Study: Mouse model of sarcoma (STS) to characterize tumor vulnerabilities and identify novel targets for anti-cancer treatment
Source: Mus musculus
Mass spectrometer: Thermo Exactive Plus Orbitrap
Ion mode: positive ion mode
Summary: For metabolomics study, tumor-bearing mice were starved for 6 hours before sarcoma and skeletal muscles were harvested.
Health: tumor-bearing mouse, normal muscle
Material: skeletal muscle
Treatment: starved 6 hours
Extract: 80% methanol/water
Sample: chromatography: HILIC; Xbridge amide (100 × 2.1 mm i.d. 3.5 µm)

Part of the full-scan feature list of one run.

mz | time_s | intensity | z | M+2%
164.082 | 502 | 6.3e5 | - | -
95.060 | 502 | 6.1e5 | - | -
180.077 | 502 | 5.2e5 | - | -
228.111 | 503 | 3.8e6 | - | -
241.130 | 504 | 7.1e8 | 1 | 1
121.069 | 504 | 1.8e7 | 1 | -
212.103 | 504 | 1.5e7 | 1 | -
170.093 | 504 | 1.0e7 | 1 | -
242.127 | 504 | 9.4e6 | - | -
481.252 | 504 | 6.1e6 | 1 | -
467.237 | 504 | 5.3e6 | 1 | -
121.570 | 504 | 2.1e6 | - | -
168.113 | 504 | 1.5e6 | 1 | -
109.076 | 504 | 1.3e6 | 1 | 41
153.066 | 504 | 8.8e5 | - | -
96.067 | 504 | 6.9e5 | - | -
253.096 | 504 | 5.7e5 | - | -
263.112 | 506 | 5.9e6 | 1 | -
197.140 | 506 | 1.5e6 | 1 | -
224.103 | 506 | 8.9e5 | - | -
279.086 | 506 | 8.6e5 | 1 | -
126.103 | 506 | 7.8e5 | - | -
260.103 | 506 | 7.3e5 | - | -
124.087 | 506 | 6.7e5 | 1 | -
194.093 | 506 | 5.0e5 | - | -
276.192 | 508 | 1.0e6 | - | -
522.204 | 508 | 5.4e5 | 1 | -
176.165 | 509 | 3.7e6 | 1 | -
140.002 | 509 | 1.1e6 | - | -
282.120 | 510 | 1.1e6 | 1 | -
132.077 | 511 | 1.6e7 | 1 | 1
118.086 | 511 | 3.8e6 | - | -
137.071 | 511 | 3.7e6 | 1 | -
98.975 | 511 | 1.7e6 | - | -
205.119 | 513 | 1.2e6 | 1 | -
130.098 | 514 | 6.0e5 | 1 | -
122.081 | 515 | 8.1e5 | 1 | -
242.642 | 520 | 5.9e5 | 2 | -
170.093 | 523 | 1.0e6 | - | -
165.051 | 523 | 6.3e5 | 1 | -
132.102 | 524 | 7.0e5 | - | -
98.975 | 527 | 1.8e6 | 1 | 1
165.051 | 527 | 6.6e5 | - | -
124.025 | 527 | 5.9e5 | - | -
130.098 | 527 | 5.0e5 | - | -
123.055 | 527 | 4.9e5 | 1 | -
142.035 | 530 | 1.5e6 | 1 | -
158.013 | 530 | 6.0e5 | 1 | -
156.042 | 534 | 2.0e6 | 1 | 7
160.902 | 534 | 2.0e6 | - | -
174.896 | 534 | 7.6e5 | - | -
96.928 | 535 | 1.9e6 | - | -
212.852 | 535 | 1.8e6 | - | -
137.944 | 535 | 1.7e6 | - | -
96.925 | 535 | 1.3e6 | - | -
314.788 | 535 | 6.5e5 | - | -
372.830 | 540 | 5.6e6 | - | -
568.784 | 540 | 2.8e6 | 1 | 47
316.921 | 540 | 2.5e6 | - | -
318.879 | 540 | 2.2e6 | 1 | 29
374.828 | 540 | 1.9e6 | 1 | 16
862.715 | 540 | 1.7e6 | 1 | 76
414.898 | 540 | 1.3e6 | - | -
84.911 | 540 | 1.2e6 | - | -
612.810 | 540 | 1.0e6 | 1 | 42
220.902 | 540 | 9.4e5 | - | -
512.875 | 540 | 9.1e5 | 1 | 37
122.925 | 540 | 8.5e5 | - | -
728.800 | 540 | 8.0e5 | 1 | 16
670.761 | 540 | 5.2e5 | - | -
618.772 | 540 | 5.0e5 | 1 | 13
136.940 | 541 | 1.3e8 | 1 | 16
332.895 | 541 | 1.1e8 | 1 | 29
234.917 | 541 | 8.5e7 | 1 | 22
528.849 | 541 | 2.8e7 | 1 | 43
626.826 | 541 | 2.4e7 | 1 | 46
430.872 | 541 | 2.0e7 | 1 | 34
724.803 | 541 | 4.8e6 | 1 | 63
666.761 | 541 | 4.0e6 | 1 | 55
336.890 | 541 | 3.3e6 | 1 | 6
764.738 | 541 | 3.0e6 | 1 | 68
630.823 | 541 | 2.2e6 | 1 | 13
822.780 | 541 | 2.2e6 | 1 | 68
532.846 | 541 | 2.0e6 | 1 | 10
434.867 | 541 | 9.4e5 | 1 | 10
514.833 | 541 | 8.9e5 | 1 | 42
610.851 | 541 | 8.2e5 | 1 | 41
630.803 | 541 | 6.5e5 | 1 | 22
470.807 | 542 | 3.9e6 | 1 | 44
486.838 | 542 | 1.5e6 | 1 | 55
238.914 | 542 | 1.4e6 | 1 | 3
584.815 | 542 | 1.1e6 | 1 | 65
530.828 | 542 | 7.6e5 | - | -
140.937 | 542 | 6.8e5 | - | -
318.919 | 542 | 5.5e5 | - | -
192.907 | 543 | 2.6e6 | 1 | 22
292.882 | 543 | 2.4e6 | 1 | 12
136.935 | 543 | 9.1e5 | - | -
334.875 | 543 | 7.4e5 | - | -
234.908 | 543 | 6.4e5 | - | -
